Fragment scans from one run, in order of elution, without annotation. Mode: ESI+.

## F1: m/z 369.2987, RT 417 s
102.0294 | 2%; 124.0850 | 2%; 125.1338 | 2%; 142.9355 | 2%; 167.0909 | 2%; 171.0296 | 3%; 225.0340 | 2%; 233.2250 | 2%; 244.1494 | 2%; 265.0197 | 2%; 266.9961 | 2%; 285.0095 | 2%; 297.1930 | 2%; 300.8815 | 3%; 304.2448 | 2%; 328.2749 | 2%; 338.3369 | 2%; 355.0697 | 4%; 367.1468 | 4%; 367.2244 | 1%; 367.2784 | 2%; 367.3376 | 3%; 367.7137 | 2%; 369.2967 | 100%

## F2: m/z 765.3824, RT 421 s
154.9390 | 2%; 185.0734 | 3%; 225.8085 | 2%; 337.1038 | 38%; 338.1012 | 4%; 339.0879 | 2%; 368.9019 | 2%; 392.4654 | 4%; 395.2046 | 3%; 449.2928 | 3%; 451.1538 | 3%; 451.2148 | 6%; 451.2677 | 100%; 451.4767 | 2%; 452.2685 | 13%; 453.2658 | 3%; 480.2760 | 3%; 504.0373 | 3%; 523.3331 | 2%; 585.3168 | 2%; 635.9946 | 3%; 743.5253 | 3%; 761.4648 | 2%; 761.5841 | 2%; 762.3604 | 2%; 762.5732 | 3%; 763.4320 | 3%; 765.3747 | 2%

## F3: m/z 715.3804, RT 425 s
337.1047 | 100%; 338.1084 | 17%; 339.1071 | 4%; 401.2660 | 11%; 402.2709 | 5%; 615.4226 | 4%

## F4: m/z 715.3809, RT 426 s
337.0561 | 5%; 337.1040 | 100%; 338.1078 | 18%; 339.1135 | 3%; 401.2637 | 13%; 402.2695 | 3%; 615.4176 | 4%; 713.4821 | 4%

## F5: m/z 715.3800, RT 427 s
337.1049 | 100%; 338.1096 | 13%; 339.1075 | 2%; 401.2642 | 10%; 402.2671 | 4%; 615.4244 | 6%; 616.4285 | 4%; 713.4904 | 4%

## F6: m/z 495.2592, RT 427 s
85.0965 | 15%; 97.8748 | 26%; 112.0840 | 15%; 123.0812 | 17%; 125.0609 | 20%; 142.0882 | 15%; 147.0830 | 14%; 148.1180 | 25%; 155.0114 | 26%; 163.1478 | 14%; 177.1652 | 15%; 184.1947 | 17%; 192.9851 | 14%; 200.1284 | 16%; 214.0778 | 14%; 226.8794 | 20%; 241.2557 | 18%; 283.1642 | 16%; 334.1238 | 22%; 342.2633 | 15%; 383.1299 | 23%; 409.3137 | 15%; 421.1774 | 17%; 421.3391 | 14%; 426.8065 | 20%; 433.2620 | 14%; 437.3168 | 23%; 439.1935 | 22%; 465.3418 | 23%; 475.3733 | 21%; 478.3442 | 14%; 479.3466 | 26%; 479.3975 | 31%; 492.3207 | 17%; 493.3464 | 31%; 495.2567 | 100%

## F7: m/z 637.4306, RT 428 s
83.0899 | 4%; 185.1181 | 3%; 195.0823 | 4%; 217.1219 | 3%; 255.2214 | 4%; 261.1087 | 6%; 273.1845 | 4%; 277.1472 | 4%; 287.1413 | 4%; 307.1935 | 3%; 309.1592 | 4%; 311.3037 | 4%; 325.2010 | 52%; 326.2010 | 10%; 327.2102 | 4%; 337.1047 | 30%; 338.1179 | 3%; 346.7336 | 3%; 351.3091 | 3%; 401.0916 | 3%; 407.3515 | 3%; 432.3598 | 4%; 451.2355 | 3%; 470.3015 | 3%; 510.2726 | 4%; 585.8413 | 5%; 609.6916 | 4%; 633.3744 | 3%; 633.4548 | 9%; 634.3587 | 6%; 634.4632 | 13%; 634.5692 | 3%; 635.4121 | 6%; 635.4575 | 12%; 635.9206 | 3%; 637.4250 | 100%

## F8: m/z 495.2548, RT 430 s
121.1020 | 3%; 125.0935 | 3%; 133.0831 | 7%; 142.9464 | 6%; 159.1216 | 3%; 167.1449 | 5%; 177.1094 | 3%; 195.1342 | 3%; 207.0395 | 4%; 219.0099 | 3%; 243.2381 | 3%; 277.2195 | 3%; 283.1693 | 12%; 284.1786 | 6%; 307.1205 | 3%; 329.3271 | 4%; 337.2758 | 4%; 357.2191 | 3%; 362.3094 | 3%; 363.1684 | 7%; 365.1985 | 3%; 383.0942 | 3%; 411.3839 | 4%; 433.3069 | 6%; 439.2040 | 4%; 440.2047 | 4%; 457.3886 | 4%; 475.2976 | 4%; 476.3088 | 4%; 479.3914 | 8%; 480.4113 | 4%; 492.3272 | 5%; 492.3631 | 3%; 493.3333 | 34%; 493.4012 | 3%; 495.2561 | 100%

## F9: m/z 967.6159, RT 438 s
106.0727 | 5%; 160.9574 | 4%; 170.1097 | 3%; 189.0895 | 3%; 194.1915 | 4%; 203.1263 | 3%; 207.0858 | 4%; 256.1250 | 3%; 344.8389 | 4%; 354.2363 | 4%; 377.4540 | 4%; 414.3050 | 3%; 429.3789 | 4%; 491.2786 | 4%; 501.2814 | 4%; 529.2109 | 5%; 581.4225 | 4%; 587.2914 | 5%; 615.4316 | 4%; 687.1311 | 4%; 694.9228 | 6%; 750.3005 | 4%; 805.5250 | 6%; 824.4251 | 3%; 857.5557 | 7%; 921.6007 | 7%; 922.5045 | 4%; 922.6067 | 4%; 923.6306 | 5%; 946.6337 | 4%; 963.6771 | 8%; 963.7354 | 4%; 964.5333 | 3%; 964.6689 | 4%; 965.6433 | 5%; 967.6127 | 100%

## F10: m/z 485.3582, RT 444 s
145.0585 | 3%; 164.9309 | 3%; 171.1014 | 3%; 181.0891 | 4%; 193.1926 | 4%; 204.9149 | 3%; 215.0395 | 5%; 215.1602 | 4%; 227.0166 | 3%; 227.1651 | 4%; 267.2284 | 4%; 269.1536 | 4%; 279.0854 | 4%; 289.2485 | 3%; 299.1945 | 3%; 299.8874 | 3%; 329.1187 | 4%; 340.8270 | 4%; 378.0096 | 3%; 388.8902 | 3%; 404.2195 | 3%; 419.2230 | 3%; 438.2819 | 3%; 443.3179 | 5%; 446.4663 | 3%; 449.0231 | 3%; 482.2750 | 11%; 482.4031 | 4%; 482.5403 | 3%; 483.2058 | 3%; 483.2782 | 5%; 483.3824 | 37%; 483.5435 | 3%; 485.3553 | 100%

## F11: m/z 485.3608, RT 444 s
97.0601 | 3%; 99.0841 | 4%; 117.0767 | 5%; 120.0763 | 4%; 138.0881 | 3%; 140.0813 | 4%; 166.0603 | 6%; 195.1010 | 3%; 245.1622 | 3%; 265.1683 | 3%; 269.2225 | 3%; 291.1946 | 4%; 291.2982 | 5%; 293.2873 | 3%; 298.0726 | 3%; 313.2750 | 4%; 316.1420 | 3%; 323.1977 | 5%; 365.1537 | 5%; 384.7933 | 4%; 389.2841 | 3%; 396.3040 | 3%; 409.3541 | 3%; 414.3249 | 4%; 447.3509 | 3%; 459.3131 | 4%; 469.3014 | 4%; 470.2752 | 4%; 482.2886 | 20%; 482.3432 | 6%; 482.3885 | 5%; 482.4270 | 3%; 482.5630 | 3%; 483.0844 | 4%; 483.3753 | 39%; 485.3573 | 100%

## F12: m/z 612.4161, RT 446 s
87.0471 | 3%; 99.0793 | 4%; 117.0912 | 12%; 135.1182 | 2%; 175.1396 | 4%; 177.0673 | 3%; 186.1232 | 8%; 191.1737 | 3%; 215.1444 | 3%; 232.0942 | 3%; 233.1722 | 4%; 244.1670 | 4%; 256.1679 | 3%; 278.2440 | 3%; 283.2672 | 3%; 291.2158 | 2%; 295.2320 | 3%; 302.2092 | 3%; 317.1779 | 6%; 331.2248 | 2%; 343.2619 | 3%; 349.2775 | 3%; 360.7570 | 3%; 545.3870 | 3%; 563.3665 | 2%; 573.4582 | 2%; 576.4575 | 2%; 609.4188 | 4%; 609.9300 | 2%; 610.4053 | 8%; 612.4127 | 100%

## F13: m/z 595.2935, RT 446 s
99.0065 | 5%; 155.0715 | 3%; 180.9899 | 14%; 233.1751 | 4%; 235.0001 | 6%; 262.9712 | 4%; 270.7154 | 4%; 293.1141 | 7%; 319.0537 | 3%; 349.1814 | 4%; 410.1328 | 4%; 418.1797 | 3%; 431.1896 | 5%; 432.2024 | 4%; 433.2018 | 5%; 434.2480 | 7%; 435.2152 | 5%; 446.2215 | 4%; 447.2152 | 4%; 448.2197 | 5%; 449.2261 | 3%; 460.2334 | 3%; 461.2393 | 5%; 462.2433 | 5%; 463.2459 | 4%; 464.2676 | 4%; 465.2434 | 3%; 507.2481 | 8%; 521.2632 | 7%; 533.2496 | 7%; 535.2750 | 10%; 536.2753 | 4%; 579.3282 | 5%; 593.2740 | 59%; 593.6001 | 4%; 595.2934 | 100%

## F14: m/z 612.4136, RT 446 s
106.0434 | 3%; 117.0915 | 6%; 134.8225 | 5%; 134.9895 | 3%; 157.1253 | 3%; 180.9963 | 3%; 186.1221 | 6%; 193.1422 | 3%; 195.0620 | 3%; 214.0972 | 2%; 215.1446 | 4%; 233.1752 | 3%; 257.2429 | 2%; 279.2341 | 2%; 283.2647 | 2%; 337.1170 | 3%; 389.0800 | 3%; 390.2395 | 2%; 403.2803 | 2%; 412.3936 | 3%; 431.1019 | 4%; 447.2970 | 4%; 521.2488 | 2%; 535.9083 | 3%; 599.2739 | 3%; 601.4485 | 3%; 601.9252 | 4%; 602.4442 | 3%; 603.9886 | 2%; 608.8727 | 6%; 609.3444 | 3%; 609.4141 | 6%; 609.9310 | 6%; 612.4163 | 100%

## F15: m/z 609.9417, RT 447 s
99.0812 | 35%; 99.1219 | 31%; 101.0938 | 47%; 112.0876 | 29%; 152.9972 | 32%; 165.1318 | 32%; 175.1326 | 100%; 186.1290 | 60%; 200.0934 | 34%; 203.1303 | 31%; 294.2844 | 43%; 301.7147 | 36%; 333.1919 | 39%; 363.3281 | 30%; 377.1686 | 32%; 411.3571 | 31%; 429.2903 | 32%; 521.2565 | 33%; 553.2870 | 32%; 559.3405 | 30%; 563.3818 | 35%; 595.3311 | 60%; 601.4131 | 57%; 601.9456 | 54%; 606.4133 | 36%; 607.4072 | 73%; 607.4482 | 73%; 608.3807 | 82%; 609.9421 | 97%

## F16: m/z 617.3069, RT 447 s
85.1023 | 3%; 167.0690 | 4%; 169.0827 | 4%; 170.1325 | 3%; 174.0696 | 4%; 235.2061 | 6%; 259.0372 | 8%; 269.1264 | 5%; 289.1216 | 4%; 315.1000 | 17%; 316.1011 | 3%; 322.8372 | 4%; 323.0790 | 3%; 331.0770 | 3%; 332.1036 | 6%; 333.1105 | 4%; 335.2130 | 3%; 337.1033 | 5%; 344.1976 | 4%; 402.2943 | 4%; 405.1583 | 6%; 429.8777 | 3%; 485.3542 | 3%; 543.2542 | 4%; 552.4103 | 3%; 561.2465 | 7%; 597.3330 | 5%; 599.4183 | 7%; 600.4278 | 5%; 610.9391 | 4%; 613.4062 | 6%; 613.9224 | 11%; 614.4102 | 5%; 614.7585 | 4%; 615.4371 | 22%; 617.3082 | 100%

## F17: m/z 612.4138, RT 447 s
117.0927 | 7%; 152.9954 | 2%; 155.1046 | 2%; 175.1318 | 3%; 191.1419 | 3%; 215.1432 | 6%; 233.1787 | 3%; 258.1092 | 2%; 259.0313 | 2%; 273.1854 | 2%; 291.1835 | 3%; 328.2749 | 2%; 366.1855 | 2%; 498.2328 | 3%; 507.3391 | 3%; 539.2875 | 2%; 561.2563 | 3%; 595.3193 | 7%; 601.9266 | 6%; 602.4199 | 2%; 608.8705 | 3%; 609.3431 | 7%; 609.4183 | 7%; 609.9005 | 4%; 610.3296 | 3%; 610.4246 | 6%; 612.4142 | 100%

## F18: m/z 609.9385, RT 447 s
117.0901 | 70%; 141.0811 | 22%; 157.1032 | 51%; 157.1181 | 40%; 175.1380 | 27%; 176.1345 | 33%; 180.9912 | 61%; 186.1253 | 50%; 198.9972 | 32%; 207.1370 | 23%; 209.0584 | 58%; 215.1255 | 34%; 215.1468 | 32%; 244.1791 | 39%; 245.1670 | 30%; 252.1727 | 28%; 255.1557 | 28%; 255.2036 | 22%; 265.1377 | 31%; 292.2162 | 24%; 302.2126 | 26%; 372.4546 | 23%; 401.2801 | 26%; 429.3727 | 45%; 445.3331 | 30%; 447.2941 | 27%; 560.0670 | 32%; 595.3278 | 27%; 598.9502 | 30%; 606.4269 | 26%; 607.4299 | 55%; 608.3761 | 100%; 608.4300 | 38%

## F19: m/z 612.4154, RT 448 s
81.0309 | 3%; 117.0892 | 9%; 137.0909 | 2%; 175.1325 | 6%; 186.1252 | 6%; 205.0552 | 2%; 209.0564 | 3%; 209.8568 | 3%; 215.1443 | 3%; 244.1693 | 3%; 259.0567 | 2%; 269.1139 | 2%; 275.0319 | 2%; 277.1334 | 2%; 287.0991 | 2%; 317.1759 | 5%; 365.1420 | 3%; 371.2430 | 3%; 389.2446 | 3%; 445.2735 | 2%; 447.2981 | 3%; 461.4313 | 2%; 515.2842 | 2%; 586.8671 | 2%; 595.3338 | 3%; 601.9077 | 2%; 604.8667 | 2%; 609.3345 | 7%; 609.4042 | 4%; 609.4796 | 2%; 609.7371 | 2%; 609.9391 | 8%; 610.4413 | 2%; 610.5861 | 2%; 612.4170 | 100%

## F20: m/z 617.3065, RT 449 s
119.0848 | 5%; 150.0884 | 5%; 166.0765 | 5%; 179.0472 | 7%; 179.0704 | 17%; 193.2008 | 6%; 199.1323 | 5%; 243.1558 | 5%; 245.1470 | 4%; 259.0334 | 7%; 261.1123 | 5%; 265.1662 | 4%; 269.1388 | 10%; 272.1112 | 5%; 289.1768 | 6%; 307.1486 | 5%; 315.0961 | 30%; 316.1010 | 5%; 319.1125 | 6%; 337.1093 | 12%; 339.1129 | 5%; 387.7782 | 4%; 401.2897 | 16%; 403.2839 | 5%; 455.2220 | 4%; 515.2061 | 5%; 516.2349 | 5%; 561.2551 | 8%; 562.2390 | 8%; 565.3006 | 4%; 597.3840 | 6%; 613.7723 | 5%; 613.9074 | 7%; 614.4053 | 15%; 615.4368 | 23%; 617.3053 | 100%

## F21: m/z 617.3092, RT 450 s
119.0908 | 7%; 149.0600 | 4%; 158.0701 | 6%; 167.0636 | 8%; 179.0651 | 7%; 186.1398 | 5%; 217.1074 | 5%; 223.1319 | 6%; 228.0872 | 6%; 229.9053 | 5%; 237.1371 | 6%; 259.0352 | 7%; 261.0998 | 5%; 269.1359 | 6%; 270.1394 | 5%; 275.0140 | 7%; 315.0941 | 10%; 316.0827 | 5%; 331.0878 | 8%; 347.1760 | 5%; 365.1332 | 5%; 389.1749 | 7%; 450.1471 | 6%; 486.7266 | 5%; 543.1285 | 5%; 546.4414 | 6%; 561.2431 | 15%; 606.8784 | 5%; 613.4422 | 7%; 613.9220 | 9%; 614.2668 | 6%; 614.4440 | 8%; 614.4993 | 6%; 615.3771 | 16%; 615.4473 | 24%; 617.3047 | 100%

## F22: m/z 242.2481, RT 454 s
84.0784 | 5%; 85.0849 | 3%; 85.1020 | 15%; 97.0996 | 6%; 99.1255 | 9%; 195.9581 | 5%; 242.2494 | 100%

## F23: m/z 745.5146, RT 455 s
97.0638 | 4%; 99.0830 | 10%; 121.0899 | 4%; 134.0879 | 4%; 141.1700 | 4%; 149.0578 | 7%; 200.1252 | 4%; 203.0195 | 4%; 214.9900 | 5%; 225.1292 | 4%; 258.1512 | 4%; 299.1083 | 5%; 299.1735 | 4%; 309.2747 | 6%; 310.2875 | 6%; 337.1044 | 7%; 361.7190 | 4%; 365.1398 | 10%; 366.1455 | 8%; 417.0299 | 4%; 430.2854 | 4%; 456.8353 | 7%; 464.2829 | 4%; 483.1504 | 4%; 518.4332 | 5%; 623.4213 | 4%; 627.3491 | 5%; 647.2947 | 4%; 725.5163 | 4%; 741.9752 | 5%; 742.2349 | 6%; 742.8531 | 10%; 743.3798 | 5%; 743.4720 | 11%; 743.5354 | 7%; 745.5081 | 100%

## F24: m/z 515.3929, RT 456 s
81.0686 | 6%; 83.0856 | 7%; 91.0562 | 6%; 149.0920 | 6%; 151.1042 | 5%; 168.1046 | 10%; 195.1016 | 8%; 207.1329 | 5%; 213.2380 | 5%; 229.0915 | 6%; 256.1537 | 5%; 274.2711 | 6%; 277.1761 | 5%; 283.2606 | 10%; 284.2615 | 5%; 337.2142 | 5%; 353.2569 | 6%; 363.1684 | 5%; 397.2735 | 8%; 408.2434 | 5%; 411.2827 | 8%; 457.3216 | 5%; 473.3255 | 8%; 477.3364 | 14%; 479.3653 | 8%; 487.3064 | 5%; 493.3144 | 5%; 501.3894 | 5%; 509.2931 | 14%; 509.8406 | 6%; 512.3146 | 9%; 512.3728 | 8%; 513.3245 | 11%; 513.3568 | 11%; 513.5244 | 5%; 515.3932 | 100%

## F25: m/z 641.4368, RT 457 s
81.0293 | 4%; 115.0757 | 4%; 117.0899 | 14%; 155.1457 | 3%; 175.1089 | 3%; 175.1335 | 9%; 177.1160 | 4%; 215.1472 | 9%; 254.1378 | 3%; 273.1837 | 5%; 291.2245 | 3%; 302.2010 | 5%; 311.2930 | 4%; 325.1984 | 24%; 337.1031 | 23%; 338.1064 | 6%; 389.2456 | 5%; 395.2384 | 3%; 409.2144 | 4%; 430.8443 | 3%; 581.4454 | 4%; 602.8337 | 3%; 623.4108 | 3%; 629.4354 | 3%; 630.4543 | 9%; 630.9404 | 4%; 638.3893 | 4%; 638.4844 | 3%; 639.4484 | 7%; 641.4342 | 100%

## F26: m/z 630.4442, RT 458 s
81.0301 | 14%; 89.0632 | 17%; 99.0798 | 17%; 101.0954 | 13%; 117.0916 | 100%; 149.0593 | 14%; 159.0667 | 8%; 175.1324 | 27%; 176.1381 | 14%; 186.1215 | 60%; 215.1399 | 16%; 233.1723 | 41%; 234.1762 | 10%; 244.1629 | 27%; 273.2009 | 8%; 279.2419 | 9%; 285.0318 | 9%; 290.7425 | 9%; 309.2283 | 12%; 325.1972 | 10%; 333.1667 | 9%; 389.2477 | 15%; 396.7318 | 9%; 429.1230 | 8%; 445.3010 | 11%; 455.1467 | 12%; 489.3410 | 13%; 541.3419 | 8%; 563.3819 | 11%; 597.8798 | 9%; 614.4485 | 9%; 619.3959 | 39%; 620.3866 | 13%; 627.3994 | 10%

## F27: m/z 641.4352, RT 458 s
81.0314 | 3%; 89.0611 | 4%; 115.9602 | 3%; 117.0899 | 7%; 118.0917 | 3%; 133.0868 | 2%; 175.1355 | 9%; 206.1343 | 5%; 244.1655 | 5%; 273.1913 | 3%; 319.1155 | 3%; 325.1593 | 3%; 325.1980 | 26%; 326.1972 | 3%; 327.2094 | 3%; 337.1025 | 32%; 419.3075 | 3%; 505.3497 | 4%; 537.3396 | 2%; 571.3724 | 2%; 621.4293 | 3%; 630.4451 | 6%; 630.9316 | 2%; 637.9927 | 2%; 638.4064 | 3%; 638.9642 | 4%; 639.4717 | 6%; 639.8154 | 3%; 641.4362 | 100%

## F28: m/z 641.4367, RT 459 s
81.0312 | 3%; 91.0584 | 4%; 117.0903 | 8%; 175.1275 | 3%; 186.1035 | 3%; 186.1252 | 4%; 187.1280 | 3%; 196.1130 | 3%; 215.1521 | 5%; 220.1040 | 3%; 264.1846 | 4%; 273.2007 | 3%; 313.1995 | 3%; 325.1977 | 8%; 326.2003 | 5%; 331.2276 | 9%; 337.1060 | 8%; 338.1032 | 6%; 430.2372 | 3%; 447.3008 | 4%; 455.3432 | 3%; 505.3288 | 4%; 515.3678 | 3%; 621.4318 | 4%; 622.4281 | 3%; 638.6174 | 3%; 638.9926 | 4%; 639.3731 | 4%; 639.4553 | 10%; 639.6141 | 3%; 641.4343 | 100%

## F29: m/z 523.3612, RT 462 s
79.0555 | 4%; 87.0381 | 3%; 93.0345 | 5%; 115.0785 | 3%; 137.0632 | 5%; 142.9517 | 3%; 143.9602 | 4%; 164.9361 | 3%; 211.0896 | 8%; 221.1147 | 4%; 232.9406 | 3%; 238.1538 | 4%; 242.1510 | 4%; 248.2809 | 4%; 259.1780 | 4%; 267.1301 | 6%; 299.0632 | 6%; 309.2807 | 5%; 310.2890 | 3%; 313.2763 | 5%; 322.1466 | 3%; 337.1051 | 4%; 393.1935 | 3%; 425.3998 | 4%; 439.3241 | 4%; 452.2250 | 4%; 463.2804 | 4%; 479.3459 | 4%; 519.2803 | 6%; 520.3199 | 13%; 520.5765 | 10%; 520.8068 | 9%; 521.2999 | 5%; 521.3427 | 32%; 521.3959 | 12%; 523.3572 | 100%

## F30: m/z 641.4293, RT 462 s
81.0317 | 7%; 117.0900 | 3%; 175.1312 | 3%; 186.1075 | 4%; 186.1268 | 3%; 215.1393 | 5%; 244.1644 | 6%; 273.1834 | 3%; 291.2210 | 3%; 299.1087 | 5%; 302.7102 | 5%; 325.1972 | 16%; 326.2010 | 9%; 333.1942 | 3%; 337.1093 | 19%; 338.1110 | 7%; 389.2446 | 6%; 389.7680 | 3%; 429.2855 | 3%; 455.3096 | 3%; 476.8484 | 3%; 477.2460 | 4%; 563.3809 | 3%; 595.2871 | 4%; 613.0571 | 3%; 622.4147 | 4%; 630.9142 | 3%; 638.3900 | 5%; 638.5872 | 3%; 638.9385 | 7%; 639.3226 | 3%; 639.3775 | 3%; 639.4631 | 8%; 639.8885 | 3%; 641.4361 | 100%

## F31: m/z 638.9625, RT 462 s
99.0798 | 23%; 157.1338 | 9%; 175.1339 | 11%; 185.1158 | 10%; 186.1290 | 29%; 189.0382 | 11%; 195.1504 | 9%; 215.1514 | 14%; 244.1623 | 11%; 265.1595 | 12%; 272.1841 | 12%; 273.1694 | 16%; 283.2625 | 24%; 284.1681 | 9%; 297.2459 | 12%; 313.1791 | 10%; 325.1971 | 79%; 326.1977 | 21%; 327.2112 | 11%; 337.1059 | 100%; 338.1028 | 15%; 389.2547 | 14%; 446.2636 | 9%; 563.3834 | 13%; 568.8666 | 10%; 630.4434 | 13%; 630.9226 | 9%; 636.4444 | 17%; 636.4972 | 13%; 637.4026 | 30%; 638.9578 | 29%

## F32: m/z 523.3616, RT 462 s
81.0325 | 4%; 83.0872 | 4%; 85.1031 | 5%; 89.0621 | 6%; 109.1014 | 4%; 117.0530 | 5%; 125.0002 | 4%; 175.0984 | 5%; 199.1317 | 4%; 204.1694 | 6%; 211.2205 | 5%; 212.9297 | 6%; 223.1318 | 9%; 229.1442 | 6%; 248.1286 | 5%; 266.8846 | 5%; 270.3110 | 6%; 279.0612 | 4%; 299.1434 | 4%; 309.2666 | 5%; 310.2169 | 6%; 313.2837 | 4%; 314.2149 | 5%; 325.0630 | 4%; 341.3147 | 6%; 357.1902 | 4%; 365.2314 | 4%; 436.3919 | 6%; 497.0827 | 4%; 518.3391 | 5%; 520.3231 | 14%; 520.3726 | 4%; 520.8350 | 8%; 521.2816 | 8%; 521.3292 | 22%; 523.3586 | 100%

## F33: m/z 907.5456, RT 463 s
87.0425 | 4%; 149.0213 | 4%; 149.0882 | 5%; 159.1153 | 4%; 173.1161 | 4%; 177.1147 | 4%; 211.0806 | 4%; 212.9889 | 4%; 279.1677 | 7%; 289.8307 | 5%; 306.1373 | 4%; 347.1665 | 6%; 363.7201 | 4%; 375.2625 | 4%; 405.3518 | 4%; 406.2669 | 4%; 453.1614 | 5%; 466.5278 | 5%; 475.1890 | 4%; 476.8081 | 4%; 481.3348 | 4%; 483.3830 | 8%; 490.3427 | 4%; 523.3635 | 9%; 533.3738 | 6%; 547.2708 | 4%; 595.3239 | 5%; 605.1877 | 4%; 665.4564 | 5%; 780.8472 | 5%; 886.6192 | 5%; 904.5239 | 4%; 904.5751 | 8%; 904.6266 | 4%; 905.5199 | 8%; 907.5490 | 100%

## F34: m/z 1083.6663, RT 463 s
87.0454 | 7%; 99.0466 | 7%; 117.0722 | 7%; 167.0881 | 5%; 201.0651 | 6%; 209.0467 | 7%; 212.9857 | 6%; 249.2281 | 5%; 255.1157 | 5%; 255.2309 | 4%; 261.1735 | 5%; 262.8967 | 4%; 277.1277 | 5%; 307.1849 | 7%; 315.2133 | 5%; 365.1291 | 4%; 388.9684 | 5%; 397.2444 | 6%; 402.3567 | 5%; 533.3334 | 5%; 547.2638 | 6%; 551.3548 | 6%; 552.3127 | 5%; 597.3027 | 6%; 621.4265 | 4%; 623.3359 | 5%; 706.4693 | 6%; 820.9448 | 5%; 938.6559 | 5%; 980.0237 | 5%; 1025.9052 | 4%; 1037.6813 | 10%; 1038.7594 | 4%; 1079.6134 | 6%; 1080.7480 | 5%; 1083.6720 | 100%

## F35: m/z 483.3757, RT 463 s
97.1001 | 1%; 98.1021 | 1%; 99.0435 | 1%; 125.0954 | 1%; 135.0830 | 1%; 135.1159 | 1%; 142.9491 | 2%; 143.1110 | 1%; 165.0576 | 1%; 173.1077 | 1%; 175.0976 | 1%; 185.1255 | 1%; 189.1160 | 1%; 189.1620 | 1%; 211.2456 | 1%; 227.1279 | 1%; 229.2314 | 1%; 239.2394 | 1%; 249.1817 | 1%; 295.1597 | 1%; 297.2302 | 1%; 338.1058 | 1%; 339.2332 | 1%; 343.1949 | 1%; 366.1347 | 1%; 445.3591 | 1%; 465.3803 | 1%; 466.3794 | 2%; 466.4561 | 1%; 475.8631 | 1%; 480.5130 | 3%; 480.5488 | 4%; 481.2721 | 2%; 481.3589 | 12%; 481.5547 | 5%; 483.3773 | 100%

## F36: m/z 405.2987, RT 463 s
147.1180 | 5%; 168.0917 | 10%; 176.9836 | 6%; 181.1218 | 7%; 195.1222 | 12%; 196.1258 | 7%; 223.1509 | 6%; 231.2068 | 8%; 237.0729 | 6%; 245.1837 | 5%; 281.0707 | 10%; 317.0864 | 6%; 321.1981 | 6%; 323.2657 | 5%; 337.0977 | 15%; 359.1786 | 8%; 360.1873 | 6%; 387.3333 | 8%; 388.1903 | 9%; 388.3305 | 5%; 395.1549 | 5%; 403.2767 | 5%; 403.3287 | 9%; 405.2955 | 100%

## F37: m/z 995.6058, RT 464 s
85.0982 | 3%; 93.0711 | 3%; 133.0832 | 3%; 141.0955 | 3%; 142.1678 | 4%; 159.0173 | 4%; 169.0950 | 5%; 177.0990 | 3%; 257.0172 | 3%; 279.1782 | 4%; 295.2150 | 4%; 323.2213 | 4%; 337.1093 | 3%; 389.3858 | 3%; 399.2946 | 4%; 405.1203 | 4%; 414.4128 | 4%; 416.1891 | 4%; 466.5183 | 4%; 484.3786 | 7%; 497.2198 | 4%; 499.3712 | 4%; 522.3090 | 5%; 523.3507 | 4%; 531.2636 | 4%; 535.3541 | 3%; 551.3185 | 6%; 552.3129 | 8%; 553.3636 | 3%; 571.3465 | 4%; 611.3387 | 6%; 619.3809 | 3%; 651.3442 | 3%; 817.9863 | 3%; 993.5996 | 4%; 995.6014 | 100%

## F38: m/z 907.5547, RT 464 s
89.0560 | 3%; 124.9979 | 5%; 181.1248 | 3%; 187.0293 | 3%; 241.0133 | 3%; 277.1125 | 3%; 338.1115 | 5%; 391.1887 | 3%; 399.2478 | 5%; 427.2989 | 4%; 463.3541 | 6%; 467.3680 | 4%; 473.2803 | 3%; 490.3540 | 3%; 499.2690 | 4%; 515.3155 | 3%; 537.2319 | 4%; 539.3338 | 3%; 568.1239 | 3%; 581.2415 | 4%; 591.3668 | 3%; 597.4001 | 3%; 602.3458 | 3%; 613.0982 | 4%; 687.5779 | 5%; 705.3480 | 3%; 744.7577 | 3%; 798.5107 | 5%; 824.8301 | 5%; 885.8873 | 4%; 903.6024 | 6%; 903.6637 | 4%; 904.6078 | 4%; 905.5075 | 8%; 905.5917 | 3%; 907.5512 | 100%

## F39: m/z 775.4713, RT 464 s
149.0609 | 7%; 169.0191 | 4%; 175.0823 | 4%; 182.9816 | 5%; 203.1311 | 8%; 208.0934 | 6%; 221.1383 | 4%; 244.2933 | 4%; 262.9147 | 4%; 279.8661 | 4%; 291.1609 | 4%; 315.1636 | 3%; 336.2772 | 4%; 337.1096 | 9%; 337.2865 | 4%; 355.3040 | 4%; 365.1494 | 3%; 368.1125 | 3%; 382.0893 | 3%; 437.2485 | 3%; 447.3019 | 4%; 465.3045 | 6%; 465.3337 | 6%; 475.2308 | 3%; 480.3522 | 4%; 486.2516 | 4%; 511.3167 | 4%; 517.2103 | 4%; 564.2989 | 4%; 618.4484 | 3%; 720.4626 | 4%; 771.5662 | 4%; 772.5267 | 9%; 773.4630 | 13%; 773.5342 | 6%; 775.4699 | 100%

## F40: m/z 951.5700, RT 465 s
129.1013 | 3%; 147.1191 | 3%; 149.0948 | 3%; 158.9873 | 3%; 179.0963 | 4%; 235.0991 | 3%; 269.2374 | 3%; 272.1656 | 3%; 291.0300 | 3%; 334.1985 | 5%; 339.2881 | 4%; 357.2523 | 2%; 359.2708 | 3%; 367.2574 | 3%; 381.3059 | 4%; 421.2439 | 2%; 450.8770 | 2%; 457.2687 | 2%; 481.2669 | 3%; 499.3655 | 3%; 593.3383 | 3%; 601.2921 | 3%; 605.4022 | 2%; 609.2711 | 4%; 609.3214 | 6%; 615.4244 | 3%; 635.3292 | 2%; 721.5222 | 4%; 751.5717 | 2%; 791.5385 | 4%; 947.5615 | 7%; 947.6393 | 3%; 949.0621 | 2%; 949.6143 | 4%; 949.6805 | 3%; 951.5785 | 100%

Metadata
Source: Homo sapiens
Instrument: maXis
This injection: material: feces
Study: Danone fermentation study
